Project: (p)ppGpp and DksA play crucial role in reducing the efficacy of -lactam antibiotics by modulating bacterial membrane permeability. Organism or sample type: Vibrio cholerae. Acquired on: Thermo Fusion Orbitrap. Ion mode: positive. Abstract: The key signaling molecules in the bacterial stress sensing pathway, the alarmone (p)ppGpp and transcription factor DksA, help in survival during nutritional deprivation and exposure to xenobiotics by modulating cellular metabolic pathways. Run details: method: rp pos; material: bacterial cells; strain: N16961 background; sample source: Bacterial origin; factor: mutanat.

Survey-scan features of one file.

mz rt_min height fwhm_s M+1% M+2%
123.0442 4.95 9.5e3 12 - -
248.9674 4.95 6.7e3 126 - -
173.0796 4.95 4.3e3 16 - -
213.2214 4.95 4.0e3 34 - -
159.1129 4.95 3.6e3 14 - -
300.1919 4.97 1.6e4 11 - -
233.0591 4.97 1.3e4 7 - -
422.2219 4.97 8.4e3 7 - -
229.2162 4.97 4.4e3 9 - -
521.3354 5.00 4.0e4 5 - -
247.1289 5.00 3.0e4 11 - -
118.0500 5.00 8.2e3 241 - -
273.1082 5.00 7.0e3 7 - -
185.0807 5.00 5.5e3 23 - -
227.2370 5.00 5.4e3 85 - -
129.0659 5.00 4.5e3 14 - -
456.0461 5.03 4.1e4 9 - -
318.1660 5.03 2.0e4 7 - -
128.1152 5.03 4.6e3 20 - -
203.1067 5.03 4.4e3 28 - -
664.1718 5.06 2.8e4 5 - -
332.1817 5.06 2.5e4 11 - -
304.1868 5.06 2.5e4 11 - -
375.6945 5.06 2.4e4 5 - -
333.1853 5.06 2.0e4 192 - -
161.9814 5.06 1.1e4 208 - -
151.0452 5.06 6.3e3 30 - -
394.3470 5.06 6.0e3 48 - -
177.0071 5.06 5.5e3 37 - -
332.2797 5.06 5.3e3 41 - -
173.0805 5.06 4.4e3 20 - -
167.0684 5.06 4.1e3 12 - -
327.1068 5.09 4.7e4 5 - -
141.0910 5.09 1.2e4 12 - -
160.0969 5.09 4.8e3 14 - -
152.9692 5.09 4.5e3 21 - -
364.0654 5.12 4.1e4 7 - -
346.2225 5.12 3.2e4 5 - -
148.9758 5.12 3.1e4 37 - -
581.7596 5.12 1.3e4 7 - -
